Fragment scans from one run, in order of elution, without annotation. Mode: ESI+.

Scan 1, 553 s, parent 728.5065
**> 20 %** 728.5059
**≤ 5 %** 117.0927 175.1352 337.1097 389.2579 447.2982 505.3398 563.3819 621.4244 679.4757

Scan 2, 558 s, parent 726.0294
**> 20 %** 117.0932 337.1072 667.3312 723.4015 724.4090
**5–20 %** 157.1025 175.1382 447.2904 505.3357 593.2574

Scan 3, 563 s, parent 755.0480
**> 20 %** 117.0922 175.1367 186.1253 389.2546 447.2976 505.3406 563.3840 564.3888 621.4296 679.4672

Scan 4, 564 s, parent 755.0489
**> 20 %** 117.0929 157.1084 175.1340 186.1276 389.2571 447.2996 505.3435 563.3938 621.4241 737.5103

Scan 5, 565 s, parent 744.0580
**> 20 %** 115.0762 117.0919 175.1354 186.1286 389.2567 447.2987 505.3405 563.3853 621.4272 679.4678

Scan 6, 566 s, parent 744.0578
**> 20 %** 115.0769 117.0925 175.1364 233.1780 389.2564 447.2997 505.3399 563.3859 621.4243 679.4691

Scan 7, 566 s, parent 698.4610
**> 20 %** 698.4579
**5–20 %** 101.0610 384.3355 676.4536

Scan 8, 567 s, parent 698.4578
**> 20 %** 698.4595
**5–20 %** 384.3318 675.4525
**≤ 5 %** 337.1133 401.3568 475.2912 665.6050 675.9613 695.5283

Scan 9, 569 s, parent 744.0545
**> 20 %** 117.0923 175.1356 389.2576 505.3403 563.3813 742.5010
**5–20 %** 115.0770 447.3043 621.4221 679.4693

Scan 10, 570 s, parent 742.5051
**> 20 %** 742.5054
**5–20 %** 115.0779 117.0915 157.1075 175.1340 389.2570 447.3013 505.3419 563.3840 737.5114

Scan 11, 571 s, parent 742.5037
**> 20 %** 742.5025
**5–20 %** 87.0448 115.0758 157.1254 175.1305 389.2569 505.3413 621.4233 737.5117
**≤ 5 %** 447.3010

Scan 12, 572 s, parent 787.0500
**> 20 %** 787.0500
**≤ 5 %** 117.0922 175.1356 233.1808 337.1094 447.2970 505.3366 621.4271 737.5067 785.5335

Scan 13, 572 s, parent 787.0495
**> 20 %** 787.0486
**≤ 5 %** 117.0913 175.1344 389.2510 447.2906 505.3333 563.3857 679.4690 737.5051 785.5399

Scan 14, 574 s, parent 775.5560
**> 20 %** 115.0759 117.0913 175.1351 389.2552 447.3011 505.3413 563.3839 621.4263 679.4691 737.5124

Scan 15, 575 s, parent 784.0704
**> 20 %** 117.0919 157.1043 175.1339 186.1245 233.1778 389.2575 447.2999 505.3411 563.3854 621.4268

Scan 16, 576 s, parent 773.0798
**> 20 %** 115.0760 117.0924 175.1364 389.2565 447.2991 505.3412 563.3824 621.4246 679.4659 737.5099

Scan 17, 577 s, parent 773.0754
**> 20 %** 117.0923 175.1342 233.1781 389.2566 447.2975 505.3404 563.3837 621.4277 679.4681 737.5107

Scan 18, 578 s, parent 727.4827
**> 20 %** 727.4752
**5–20 %** 117.0931
**≤ 5 %** 725.5005

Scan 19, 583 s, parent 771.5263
**> 20 %** 447.2984 771.5220
**5–20 %** 115.0767 117.0938 389.2566 505.3382 563.3847 564.3889 621.4261 679.4684

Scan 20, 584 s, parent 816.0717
**> 20 %** 816.0703
**5–20 %** 814.5626
**≤ 5 %** 302.2075 389.2637 447.2982 467.3152 505.3360 621.4233 679.4677 795.5480

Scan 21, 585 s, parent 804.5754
**> 20 %** 117.0913 175.1359 186.1274 389.2561 447.2986 505.3397 563.3841 621.4243 679.4655 737.5103

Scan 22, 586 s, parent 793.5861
**> 20 %** 87.0445 108.0870 115.0760 117.0917 137.1077 157.1254 175.1352 176.1357 233.1789
**5–20 %** 291.2187

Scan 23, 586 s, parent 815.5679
**> 20 %** 815.5684
**≤ 5 %** 157.1059 186.1293 389.2577 447.2956 505.3386 563.3876 621.4208 679.4698 795.5558

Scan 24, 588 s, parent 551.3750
**> 20 %** 551.3757
**5–20 %** 174.0769 203.0935 204.0940 232.1149
**≤ 5 %** 249.0592 423.1953

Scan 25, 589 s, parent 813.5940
**> 20 %** 117.0921 175.1352 186.1255 313.2011 337.1120 389.2609 447.2942 505.3353 563.3826 621.4269

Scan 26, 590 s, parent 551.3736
**> 20 %** 551.3784
**5–20 %** 155.0835 174.0757 175.0696 209.0371 233.1094 247.0472 249.0692 305.0887

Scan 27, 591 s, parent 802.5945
**> 20 %** 117.0924 175.1358 389.2548 447.2978 505.3428 563.3831 621.4243 679.4679 800.5451 801.0470

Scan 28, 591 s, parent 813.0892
**> 20 %** 157.1059 186.1239 337.1132 389.2578 447.2960 505.3420 563.3860 679.4608 737.5159 795.5449

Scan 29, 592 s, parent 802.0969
**> 20 %** 115.0768 117.0920 175.1350 233.1776 389.2558 447.2988 505.3403 621.4255 795.5522 800.5417

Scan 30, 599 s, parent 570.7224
**> 20 %** 570.7230
**5–20 %** 247.0517
**≤ 5 %** 115.0767 174.0730 203.0983 232.1110 233.1156 307.1123 423.1987

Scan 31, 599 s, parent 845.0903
**> 20 %** 845.0893
**5–20 %** 843.5824
**≤ 5 %** 117.0927 389.2563 447.2991 505.3395 563.3784 621.4269 679.4714 737.5148

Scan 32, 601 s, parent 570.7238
**> 20 %** 570.7225
**5–20 %** 174.0721 203.0968
**≤ 5 %** 117.0917 155.0812 204.0899 233.1125 307.1016 365.1501 447.3015

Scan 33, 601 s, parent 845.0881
**> 20 %** 845.0905
**5–20 %** 843.5756
**≤ 5 %** 117.0908 157.1063 389.2610 447.2923 563.3776 621.4257 737.5037 795.5484

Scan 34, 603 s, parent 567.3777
**> 20 %** 155.0803 174.0718 282.2800 283.2862 299.3099 310.3185 327.3391 389.2616 409.2651 447.3057

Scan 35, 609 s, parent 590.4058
**> 20 %** 590.4020
**≤ 5 %** 232.1189 505.3469

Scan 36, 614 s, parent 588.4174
**> 20 %** 155.0802 174.0728 203.0952 204.0923 232.1146 249.0653 261.1407 389.2551 505.3357 558.0215

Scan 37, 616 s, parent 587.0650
**> 20 %** 117.0929 174.0724 203.0952 249.0674 389.2588 409.2664 439.2957 447.2976 448.3087 558.0242

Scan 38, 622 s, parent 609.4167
**> 20 %** 609.4171
**≤ 5 %** 137.1099 175.1303 249.0675 389.2559 409.2679 447.2974 467.3131 505.3432 563.3927

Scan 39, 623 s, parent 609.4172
**> 20 %** 609.4156
**≤ 5 %** 117.0904 174.0747 175.0724 203.0954 389.2564 409.2711 447.2967 505.3392 563.3828

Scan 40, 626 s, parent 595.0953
**> 20 %** 99.0809 108.0854 117.0923 137.1080 157.1238 175.1338 389.2542 447.2951 505.3412 563.3758

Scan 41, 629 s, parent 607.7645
**> 20 %** 117.0915 174.0700 204.0952 232.1164 313.2007 389.2553 438.2923 447.2953 505.3393 563.3829

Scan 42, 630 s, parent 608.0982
**> 20 %** 117.0894 155.0793 174.0721 175.0701 203.0940 204.0945 232.1159 233.1123 447.2948 505.3281

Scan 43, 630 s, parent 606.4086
**> 20 %** 117.0943 155.0809 174.0790 186.1261 232.1151 389.2545 438.2943 447.2916 467.3226 563.3779

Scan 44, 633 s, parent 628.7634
**> 20 %** 628.7611
**≤ 5 %** 175.0699 203.0951 409.2679 438.2748 513.2537 563.3798 621.4258

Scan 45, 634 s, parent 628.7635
**> 20 %** 628.7631
**≤ 5 %** 117.0901 186.1255 203.0936 331.2083 380.2484 438.2877 447.3004 505.3418 621.4244

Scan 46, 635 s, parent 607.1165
**> 20 %** 87.0423 99.0799 108.0851 115.0743 117.0921 157.1231 174.0740 175.1342 233.1732 605.4246

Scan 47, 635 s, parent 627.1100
**> 20 %** 624.0386
**5–20 %** 409.2704 409.7779 447.2976 505.3370 542.0068 563.3791 623.0338 623.9662 625.0482

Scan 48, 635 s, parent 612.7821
**> 20 %** 108.0867 115.0757 117.0921 137.1080 175.1359 505.3394 609.4137 609.7510 610.0834 610.4201

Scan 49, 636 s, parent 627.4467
**> 20 %** 624.0377
**5–20 %** 117.0925 186.1272 203.0990 232.1152 409.2697 505.3407 542.0109 621.4272 625.0375

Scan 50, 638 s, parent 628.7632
**> 20 %** 628.7631
**≤ 5 %** 174.0737 380.2531 389.2522 409.2686 438.2896 447.2951 496.3329 563.3853 621.4205

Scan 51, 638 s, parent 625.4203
**> 20 %** 622.0326 623.0358
**5–20 %** 540.0095
**≤ 5 %** 393.9741 413.9814 455.9875 475.9991 477.9923 541.0155 558.0202

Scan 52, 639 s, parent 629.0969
**> 20 %** 629.0974
**≤ 5 %** 117.0907 389.2549 438.7911 447.2981 467.3142 496.3323 505.3364 563.3800 621.4211

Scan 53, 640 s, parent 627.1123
**> 20 %** 447.2976 467.3116 624.0389
**5–20 %** 389.2610 409.2720 438.2932 505.3389 563.3812 623.0363 625.0400

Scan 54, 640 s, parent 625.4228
**> 20 %** 622.0323 623.0350
**5–20 %** 540.0088
**≤ 5 %** 393.9740 415.9747 455.9901 475.9988 477.9930 541.0130 558.0197

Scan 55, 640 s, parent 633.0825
**> 20 %** 629.4290 629.7649 630.0992
**5–20 %** 286.8868 629.0972 630.4358
**≤ 5 %** 232.1183 249.0675 621.4252 630.7613

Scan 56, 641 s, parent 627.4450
**> 20 %** 174.0746 389.2540 409.2679 438.2926 447.2959 505.3384 563.3783 624.0363 625.0408
**5–20 %** 117.0920

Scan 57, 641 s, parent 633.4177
**> 20 %** 629.4321 629.7659 630.1016 630.4348
**5–20 %** 174.0735 249.0676 288.8824 447.3027 563.3758 629.0882

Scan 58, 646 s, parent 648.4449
**> 20 %** 337.1066 648.4435
**5–20 %** 338.1125
**≤ 5 %** 174.0688 387.2378 438.2838 467.3100 563.3800

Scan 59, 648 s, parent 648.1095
**> 20 %** 648.1089
**5–20 %** 337.1083
**≤ 5 %** 186.1254 380.2538 389.2552 409.2747 438.2875 445.2816 505.3363 563.3756

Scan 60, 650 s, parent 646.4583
**> 20 %** 337.1039 380.2511 389.2539 409.2705 438.2895 447.2952 496.3333 505.3401 563.3757 621.4240

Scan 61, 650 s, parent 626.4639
**> 20 %** 623.0351 624.0366
**5–20 %** 117.0916 541.0140
**≤ 5 %** 175.1356 478.9958 542.0143 559.0214 622.0368 623.3806

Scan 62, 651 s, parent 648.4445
**> 20 %** 648.4454
**≤ 5 %** 337.1084 389.2522 409.2715 438.2890 447.2979 467.3134 505.3381 563.3828 621.4185

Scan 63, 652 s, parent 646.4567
**> 20 %** 380.2509 389.2536 409.2708 438.2939 447.2976 467.3105 496.3317 505.3378 563.3788 621.4191

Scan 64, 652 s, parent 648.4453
**> 20 %** 648.4445
**≤ 5 %** 337.1094 389.2531 409.2735 438.2926 447.2963 467.3146 505.3372 563.3820 621.4233

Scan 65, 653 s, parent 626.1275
**> 20 %** 623.0353 624.0352
**5–20 %** 541.0110 622.0327
**≤ 5 %** 117.0911 175.1345 477.9938 478.9962 540.0122 623.3819

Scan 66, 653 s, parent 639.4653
**> 20 %** 117.0913 380.2484 389.2549 409.2704 438.2913 438.7932 447.2956 467.3143 496.3314 505.3376

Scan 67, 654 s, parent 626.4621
**> 20 %** 623.0355 624.0363
**5–20 %** 117.0916 541.0129
**≤ 5 %** 175.1360 456.9954 478.9975 542.0146 559.0203 623.3802

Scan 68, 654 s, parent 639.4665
**> 20 %** 117.0914 380.2479 389.2563 409.2687 438.2903 447.2961 467.3136 467.8142 496.3294 505.3394

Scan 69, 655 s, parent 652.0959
**> 20 %** 648.4441 648.7794 649.1130
**5–20 %** 337.1081 648.1090 649.4487 649.7821
**≤ 5 %** 247.0508 338.1100 650.1156

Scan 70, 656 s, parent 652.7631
**> 20 %** 337.1079 649.1136 649.4444 649.7809
**5–20 %** 203.0951 338.1106 621.4216 648.4415 648.7704 650.1075

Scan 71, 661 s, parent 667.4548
**> 20 %** 667.4557
**5–20 %** 505.3427
**≤ 5 %** 175.1342 331.2116 447.2998 466.8065 467.3136 496.3326 619.3950 621.4141

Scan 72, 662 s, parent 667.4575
**> 20 %** 667.4577
**5–20 %** 447.2980
**≤ 5 %** 380.2481 409.2721 438.2901 467.3145 505.3314 525.3520 563.3781 621.4243

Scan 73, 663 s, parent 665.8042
**> 20 %** 175.1356 380.2567 389.2540 409.2658 438.2876 447.2974 467.3131 505.3459 525.3533 621.4185

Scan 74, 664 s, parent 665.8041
**> 20 %** 389.2547 409.2758 438.2939 447.2918 467.3070 496.3291 505.3409 525.3492 563.3775 621.4136

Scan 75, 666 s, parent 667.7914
**> 20 %** 667.7927
**≤ 5 %** 117.0923 380.2511 389.2525 409.2706 409.7725 438.2903 447.2971 467.3126 621.4263

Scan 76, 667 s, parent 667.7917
**> 20 %** 667.7917
**≤ 5 %** 389.2544 409.2697 438.2909 447.2949 467.3149 496.3365 505.3386 563.3808 621.4216

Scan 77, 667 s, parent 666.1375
**> 20 %** 117.0914 380.2484 389.2533 409.2731 447.2963 467.3097 496.3341 505.3383 563.3796 621.4196

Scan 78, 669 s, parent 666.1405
**> 20 %** 313.2002 380.2499 389.2520 409.2716 438.2919 447.2968 467.3147 505.3391 563.3798 621.4237

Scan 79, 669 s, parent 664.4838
**> 20 %** 380.2475 389.2546 409.2691 409.7725 438.2891 447.2968 467.3091 496.3340 505.3390 563.3821

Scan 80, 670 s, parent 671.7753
**> 20 %** 668.1258 668.4600 668.7947
**5–20 %** 667.7894 669.1283
**≤ 5 %** 249.0672 563.3898 621.4221 667.4620 669.4487

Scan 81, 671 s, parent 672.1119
**> 20 %** 668.1286 668.4586 668.7944 669.1276
**5–20 %** 174.0747 621.4191 667.7969 669.4453 669.9429 672.1116

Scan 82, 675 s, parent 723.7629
**> 20 %** 667.4578 667.7896 668.1292 668.4605
**5–20 %** 607.3964 668.8018
**≤ 5 %** 667.7098

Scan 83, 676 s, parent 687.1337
**> 20 %** 687.1390
**5–20 %** 337.1065 351.7316 409.2688 447.3002 525.3561 679.4567
**≤ 5 %** 437.2912 438.2896 467.3093

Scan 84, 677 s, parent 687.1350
**> 20 %** 687.1365
**5–20 %** 438.2911 496.3310 505.3358
**≤ 5 %** 337.1069 409.2650 467.3107 467.8060 525.3516 679.4500

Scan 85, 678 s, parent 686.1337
**> 20 %** 686.1324
**5–20 %** 313.2005 337.1086 371.2463 380.2480 409.2707 438.2872 438.7960 505.3326 621.4280

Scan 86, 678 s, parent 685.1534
**> 20 %** 438.7979 447.2954 467.3095 496.3350 496.8352 505.3336 525.3425 554.3718 563.3788 679.4665

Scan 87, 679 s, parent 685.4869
**> 20 %** 117.0907 380.2489 409.2730 438.3085 447.2943 496.3306 505.3372 563.3860 621.4271 679.4615

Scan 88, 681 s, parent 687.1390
**> 20 %** 687.1383
**≤ 5 %** 313.2056 380.2454 389.2578 409.2693 447.2961 467.3111 525.3517 621.4195 679.4622

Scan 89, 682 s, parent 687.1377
**> 20 %** 687.1381
**≤ 5 %** 380.2491 389.2522 409.2689 438.2900 447.2970 467.3112 505.3390 621.4227 679.4659

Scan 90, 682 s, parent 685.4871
**> 20 %** 351.2264 380.2466 389.2551 409.2698 438.2912 447.2925 467.3105 505.3382 621.4232 679.4642

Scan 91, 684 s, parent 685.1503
**> 20 %** 380.2487 389.2559 438.2906 447.2954 467.3112 496.3317 505.3387 525.3522 621.4217 679.4653

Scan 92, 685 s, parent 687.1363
**> 20 %** 687.1387
**≤ 5 %** 389.2553 409.2695 438.2899 447.2971 467.3116 496.3306 505.3369 621.4210 679.4659

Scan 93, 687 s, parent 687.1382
**> 20 %** 687.1382
**≤ 5 %** 389.2549 409.2716 438.2912 447.2961 467.3117 496.3333 505.3390 621.4227 679.4656

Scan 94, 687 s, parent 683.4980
**> 20 %** 380.2484 389.2542 409.2693 438.2908 447.2976 467.3116 496.3304 563.3787 621.4191 679.4620

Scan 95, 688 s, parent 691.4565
**> 20 %** 687.4754 687.8068 688.1396 688.4746
**5–20 %** 688.8110
**≤ 5 %** 190.9005 389.2568 505.3372 621.4174 687.1357

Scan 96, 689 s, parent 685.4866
**> 20 %** 380.2505 389.2545 409.2697 438.2904 447.2936 467.3117 496.3317 505.3376 621.4229 679.4664

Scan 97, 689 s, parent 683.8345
**> 20 %** 380.2472 389.2518 409.2675 438.2906 447.2963 467.3121 496.3344 505.3395 525.3549 679.4632

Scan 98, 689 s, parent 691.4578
**> 20 %** 687.4736 687.8086 688.1420 688.4783
**5–20 %** 688.8067 691.4627
**≤ 5 %** 307.1066 621.4236 679.4584 687.1434

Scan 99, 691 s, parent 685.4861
**> 20 %** 380.2492 409.2672 438.2921 447.2956 467.3115 496.3314 505.3381 563.3798 621.4204 679.4641

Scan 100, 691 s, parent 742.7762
**> 20 %** 686.8036 687.1387 687.4747 687.8091
**5–20 %** 337.1094 688.1406 688.4783
**≤ 5 %** 686.4677 686.7078 687.4058

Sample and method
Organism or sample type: Homo sapiens
Acquired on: maXis
Preparation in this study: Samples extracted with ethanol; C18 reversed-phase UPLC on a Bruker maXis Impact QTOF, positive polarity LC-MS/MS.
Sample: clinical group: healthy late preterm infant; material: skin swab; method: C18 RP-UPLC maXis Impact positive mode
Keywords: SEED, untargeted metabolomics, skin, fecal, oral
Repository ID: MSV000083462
